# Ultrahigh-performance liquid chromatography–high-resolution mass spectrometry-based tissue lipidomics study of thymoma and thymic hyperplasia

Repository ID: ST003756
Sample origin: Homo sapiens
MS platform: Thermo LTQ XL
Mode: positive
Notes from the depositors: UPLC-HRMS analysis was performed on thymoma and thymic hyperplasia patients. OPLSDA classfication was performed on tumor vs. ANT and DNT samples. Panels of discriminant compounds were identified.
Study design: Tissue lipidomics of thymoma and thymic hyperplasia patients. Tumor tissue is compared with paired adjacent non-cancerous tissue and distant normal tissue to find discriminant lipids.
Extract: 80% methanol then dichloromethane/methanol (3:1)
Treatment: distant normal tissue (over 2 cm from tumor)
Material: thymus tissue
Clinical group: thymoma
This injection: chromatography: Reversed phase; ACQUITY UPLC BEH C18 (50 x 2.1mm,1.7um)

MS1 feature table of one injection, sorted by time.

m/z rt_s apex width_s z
416.372 118 6.7e3 10 1
367.334 119 8.5e3 8 1
772.671 120 1.3e4 11 -
172.133 120 9.3e3 55 -
122.096 120 7.8e3 149 -
121.122 121 5.6e4 50 -
376.341 121 4.0e4 8 1
372.292 121 3.8e4 6 1
747.589 121 3.2e4 6 1
763.561 121 1.6e4 7 1
563.256 121 1.4e4 10 1
443.266 121 1.1e4 10 1
381.296 121 9.5e3 7 -
475.283 121 9.1e3 10 1
857.548 121 8.9e3 7 1
746.592 121 6.9e3 6 -
809.567 121 5.7e3 8 1
429.278 122 7.9e4 10 1
489.335 122 4.9e4 10 1
769.669 122 3.0e4 11 -
104.070 122 2.9e4 292 -
788.675 124 8.0e3 11 1
814.556 124 5.6e3 15 1
368.423 125 9.8e3 8 1
144.101 126 1.4e4 191 -
504.404 127 1.0e4 10 1
111.091 130 4.8e4 23 -
195.122 130 1.9e4 82 -
125.986 130 9.7e3 93 -
240.180 130 8.5e3 49 -
174.160 134 8.3e4 50 -
113.107 134 6.6e4 16 -
112.075 134 7.3e3 184 -
134.986 136 7.5e3 19 -
962.670 137 7.5e4 9 1
431.177 137 2.4e4 7 1
934.638 138 3.0e4 8 1
566.174 140 5.9e4 8 1
564.436 140 7.9e3 9 1
521.115 140 5.8e3 8 1
126.054 143 1.2e4 167 -
117.138 144 4.1e4 247 -
168.123 144 1.2e4 181 -
702.211 145 3.3e4 9 1
550.142 145 9.8e3 6 1
115.122 147 5.9e4 75 -
730.242 147 1.7e4 9 1
123.091 148 6.1e3 67 -
196.154 149 6.3e3 44 -
590.452 151 1.7e4 12 1
111.091 155 4.8e4 15 -
384.934 155 9.3e3 47 -
113.107 156 6.9e4 19 -
184.073 157 9.9e3 111 -
324.216 158 3.0e4 47 -
410.316 161 9.0e3 8 1
150.112 161 6.8e3 49 -
174.160 162 7.5e4 7 -
790.556 163 8.6e3 21 1
240.268 164 3.6e4 8 1
283.299 164 1.6e4 9 1
241.252 164 1.5e4 9 1
111.091 168 4.9e4 8 -
429.404 169 4.0e4 35 -
516.423 169 1.1e4 14 1
774.561 169 6.2e3 12 1
266.284 169 5.6e3 14 -
113.107 171 6.8e4 6 -
800.577 171 5.8e3 15 -
475.355 173 1.0e4 8 1
649.658 176 2.5e4 8 1
384.401 176 1.6e4 15 1
312.325 176 6.1e3 10 -
514.366 177 1.3e4 10 1
588.287 177 6.5e3 13 1
118.086 183 8.3e4 8 -
115.122 185 5.8e4 21 -
145.169 186 6.7e4 8 -
111.091 186 5.4e4 23 -
212.149 188 8.5e3 228 -
113.107 189 6.8e4 19 -
294.981 189 6.5e3 122 -
596.220 192 6.1e3 9 1
196.810 192 5.7e3 28 -
670.466 193 5.1e4 9 1
642.434 193 1.5e4 9 1
196.154 193 8.6e3 60 -
132.101 194 8.4e4 6 -
145.169 194 7.0e4 7 -
136.061 194 8.1e3 21 -
113.107 198 7.2e4 9 -
184.180 198 1.1e4 124 -
141.138 199 8.0e3 78 -
151.061 199 5.9e3 57 -
111.091 201 5.3e4 11 -
698.496 201 9.3e3 11 1
121.122 205 5.4e4 52 -
113.107 206 7.3e4 6 -
145.169 206 6.7e4 33 -
116.106 206 1.7e4 245 -
138.054 206 1.0e4 64 -
814.556 206 9.3e3 13 1
610.585 206 5.6e3 9 1
151.096 208 1.1e4 196 -
109.075 209 7.2e3 95 -
647.509 211 1.0e4 12 1
799.564 212 5.9e3 15 -
113.107 213 7.2e4 18 -
114.091 213 9.9e3 256 -
150.112 214 7.8e3 54 -
174.160 215 7.9e4 14 -
798.561 215 1.1e4 20 -
139.122 216 2.2e4 229 -
111.091 221 5.1e4 5 -
640.192 222 2.2e4 13 1
673.525 222 1.3e4 13 1
824.576 222 1.0e4 18 1
615.158 225 7.3e3 14 1
592.468 226 3.9e4 12 1
121.122 228 5.1e4 8 -
566.452 229 9.3e3 12 1
268.299 233 5.8e3 20 -
130.086 236 1.9e4 250 -
195.122 236 1.7e4 163 -
141.113 237 1.5e4 116 -
214.089 237 1.1e4 242 -
670.466 241 8.5e4 8 1
103.122 241 1.8e4 206 -
726.527 241 1.0e4 7 1
814.556 241 7.5e3 13 1
115.122 242 5.5e4 21 -
111.091 242 5.2e4 39 -
125.107 242 2.7e4 246 -
100.111 242 2.5e4 245 -
116.070 242 2.2e4 186 -
330.336 246 2.8e4 214 -
776.229 246 1.6e4 7 1
798.561 246 8.7e3 17 -
804.260 246 8.3e3 8 1
840.572 246 5.7e3 14 1
556.528 250 3.1e4 8 1
492.439 251 5.7e4 9 1
447.381 251 1.2e4 8 -
824.576 251 9.1e3 18 1
121.122 256 6.8e4 35 -
431.351 256 3.7e4 8 1
661.525 256 1.4e4 10 1
812.540 256 8.2e3 17 1
132.101 257 8.2e4 5 -
476.408 257 7.3e4 8 1
530.345 257 1.7e4 142 -
818.587 257 6.1e3 16 1
115.122 258 5.3e4 20 -
800.577 258 8.1e3 17 1
358.367 259 2.9e4 141 -
430.406 259 1.4e4 112 -
110.059 262 1.6e4 248 -
814.555 263 7.8e3 10 1
789.543 264 1.1e4 18 1
113.107 265 6.2e4 10 -
121.122 267 7.9e4 10 -
113.107 267 6.4e4 19 -
810.597 267 7.9e3 11 1
924.555 267 7.6e3 9 1
842.587 268 7.7e3 9 -
132.101 269 8.5e4 12 -
826.592 269 1.0e4 23 -
464.371 269 5.8e3 75 -
196.804 269 5.8e3 9 -
687.539 269 5.7e3 9 1
788.541 270 2.7e4 19 -
719.568 272 7.6e4 10 1
538.517 273 6.1e4 8 1
465.140 274 8.3e3 11 -
171.149 276 4.4e4 248 -
383.329 276 5.6e3 8 1
121.122 277 8.2e4 21 -
804.550 277 2.5e4 13 1
754.534 278 7.0e3 22 -
324.216 280 3.4e4 148 -
111.091 281 4.8e4 14 -
143.154 281 1.5e4 32 -
145.169 282 7.6e4 15 -
115.122 282 5.0e4 15 -
698.496 282 3.3e4 8 1
670.464 282 1.4e4 8 1
429.371 283 9.0e3 20 -
814.555 283 6.7e3 19 -
717.551 284 1.6e4 10 1
900.554 284 6.7e3 9 1
113.107 286 5.9e4 5 -
726.527 288 7.4e3 9 1
838.556 289 1.9e4 15 1
778.535 289 1.1e4 8 1
132.101 290 8.2e4 10 -
111.091 290 4.6e4 8 -
854.567 291 4.9e4 7 1
780.551 291 4.2e4 9 1
516.423 291 1.9e4 64 -
842.586 291 7.8e3 12 1
810.597 291 6.1e3 14 1
174.160 292 8.4e4 20 1
115.122 292 5.3e4 7 -
123.055 292 4.5e4 169 1
116.143 292 3.8e4 197 -
145.169 293 7.5e4 7 -
113.107 293 6.3e4 15 -
686.180 294 6.8e4 9 1
548.517 294 5.3e4 8 1
714.210 295 8.0e3 17 1
675.516 297 1.4e4 10 1
697.522 298 9.4e3 10 1
745.503 299 2.0e4 9 1
428.363 299 8.0e3 11 -
196.801 299 5.8e3 11 -
721.582 300 7.6e3 8 1
447.381 300 7.1e3 9 -
574.532 301 1.8e4 9 1
547.517 301 7.6e3 9 -
652.633 301 7.0e3 9 1
145.169 302 7.1e4 17 -
678.504 302 2.4e4 8 1
698.178 302 5.7e3 10 1
280.162 303 7.9e3 250 -
902.608 304 5.8e3 16 1
196.803 306 6.1e3 7 -
771.519 308 1.6e4 9 1
526.517 309 2.3e4 8 1
723.537 309 8.9e3 11 1
113.107 310 5.3e4 9 -
705.522 310 1.7e4 24 1
798.560 310 1.2e4 10 1
728.519 310 1.1e4 9 1
196.797 311 7.5e3 4 -
701.518 311 6.1e3 4 -
594.483 313 3.0e4 11 1
840.570 313 6.8e3 25 -
788.540 314 2.1e4 10 1
132.101 315 8.1e4 8 -
196.801 318 6.0e3 4 -
842.586 318 5.8e3 17 1
145.169 319 7.0e4 8 -
184.169 321 1.1e4 246 -
572.485 321 9.3e3 53 1
698.497 322 6.2e4 8 1
369.350 322 2.5e4 5 -
900.555 322 1.6e4 9 1
814.555 322 1.4e4 24 1
850.247 322 9.7e3 6 1
878.277 322 5.8e3 6 1
1170.744 323 3.3e4 5 1
804.550 323 1.8e4 11 1
860.561 323 1.6e4 6 1
719.567 323 1.2e4 11 1
737.577 323 1.0e4 9 1
764.540 323 8.9e3 19 1
886.577 323 8.0e3 14 1
818.586 323 6.1e3 6 1
132.101 324 8.4e4 16 -
145.169 324 8.1e4 8 1
116.143 324 3.9e4 8 -
926.570 324 7.0e3 5 1
795.560 324 5.7e3 11 -
113.107 325 6.2e4 17 -
704.520 325 5.5e4 24 -
774.562 325 5.1e4 7 1
734.566 325 3.7e4 7 1
826.591 326 1.7e4 7 1
752.577 326 9.0e3 7 1
780.579 326 5.7e3 13 -
536.501 327 2.2e4 7 1
727.572 327 1.7e4 7 1
672.538 327 1.7e4 5 1
780.521 327 6.2e3 11 -
338.341 328 1.5e4 16 -
136.061 328 9.4e3 23 -
384.346 329 5.1e4 24 1
384.934 329 3.5e4 15 -
788.520 329 3.0e4 12 1
792.548 329 1.0e4 7 -
1177.671 329 5.7e3 12 1
218.060 330 8.2e3 10 -
398.986 330 6.1e3 16 -
231.971 330 5.8e3 14 -
267.982 331 5.0e4 14 -
251.143 331 2.8e4 10 1
122.080 331 2.8e4 13 -
134.986 331 2.0e4 12 -
312.016 331 1.6e4 13 -
806.521 331 1.5e4 9 -
378.999 331 1.4e4 17 -
259.965 331 1.1e4 12 -
807.612 331 9.7e3 15 -
287.073 331 8.7e3 12 -
677.557 332 6.1e4 17 1
223.148 332 2.8e4 11 -
307.054 332 1.5e4 12 -
178.037 332 1.2e4 10 -
265.195 332 1.1e4 10 -
806.510 332 9.8e3 13 1
191.085 332 9.0e3 12 -
725.281 332 7.8e3 11 1
181.101 332 5.6e3 9 -
105.042 333 3.1e4 9 -
386.377 333 2.1e4 7 1
194.060 333 1.4e4 9 -
305.078 333 1.3e4 14 -
416.363 333 1.3e4 16 -
356.939 333 1.3e4 17 -
807.537 333 1.2e4 12 -
198.696 333 7.8e3 12 -
201.008 333 6.9e3 11 -
807.637 333 6.5e3 7 -
908.536 333 6.3e3 7 2
209.096 333 5.8e3 9 -
265.007 334 5.2e4 13 -
283.018 334 3.4e4 11 -
505.758 334 2.6e4 7 2
922.536 334 1.4e4 8 1
221.059 334 1.4e4 22 -
807.531 334 9.4e3 14 -
273.493 334 8.5e3 11 -
883.530 334 7.7e3 5 2
325.064 334 7.7e3 12 -
371.069 334 6.3e3 11 -
807.624 334 6.2e3 13 -
767.328 334 5.8e3 9 -
872.519 334 5.7e3 8 -
487.038 335 2.2e4 15 1
759.560 335 1.6e4 16 -
584.558 335 1.4e4 9 1
428.387 335 1.3e4 9 1
756.519 335 9.7e3 14 1
201.644 335 7.0e3 13 -
196.802 336 1.1e4 17 -
806.649 336 8.4e3 10 -
488.392 336 7.0e3 51 1
990.522 336 5.9e3 9 1
806.621 337 1.0e4 14 -
806.501 337 8.2e3 13 -
806.483 337 6.4e3 11 -
502.314 337 6.1e3 19 -
806.538 338 2.8e4 13 1
783.560 338 1.5e4 7 -
806.638 338 9.7e3 15 -
738.504 339 2.9e4 8 1
780.517 339 7.0e3 12 1
272.937 339 6.6e3 9 -
113.107 340 5.6e4 5 1
736.582 340 2.3e4 8 1
224.956 340 5.7e3 8 -
196.801 341 1.3e4 21 -
437.343 341 1.1e4 52 -
842.587 341 1.0e4 10 1
143.154 341 1.0e4 15 -
554.512 341 6.1e3 7 -
406.916 341 5.9e3 11 -
116.143 342 3.5e4 53 -
756.530 342 1.6e4 13 1
690.581 342 1.2e4 11 -
756.584 342 1.1e4 16 1
517.427 342 5.6e3 53 -
113.107 343 5.8e4 20 1
115.122 343 5.1e4 53 -
785.585 343 5.0e4 7 1
111.091 343 4.3e4 54 -
117.138 343 3.7e4 52 -
130.158 343 2.4e4 14 -
530.345 343 1.3e4 52 -
116.106 343 1.3e4 39 -
141.113 343 9.9e3 11 -
780.586 343 9.8e3 9 1
460.267 343 9.0e3 43 -
436.340 344 5.4e4 52 -
100.111 344 1.8e4 36 -
759.519 344 8.3e3 15 1
104.106 345 2.0e4 52 -
689.530 345 1.6e4 12 1
689.610 345 8.1e3 11 -
184.180 345 6.4e3 33 -
692.519 346 2.9e4 10 1
324.216 346 2.7e4 13 -
544.454 346 1.8e4 53 1
689.510 346 7.4e3 6 -
721.583 348 6.3e4 9 1
856.581 348 4.2e4 10 1
125.107 348 2.2e4 54 -
782.492 348 7.2e3 8 -
782.545 349 2.4e4 11 1
816.571 349 1.9e4 18 1
100.288 350 4.5e4 9 -
840.571 350 2.4e4 16 1
100.399 350 1.9e4 7 -
516.423 350 1.6e4 54 -
196.802 350 1.0e4 20 -
195.644 350 5.6e3 10 -
429.404 351 6.5e4 49 -
369.350 351 6.0e4 8 1
810.596 351 2.0e4 14 1
783.603 351 1.3e4 9 1
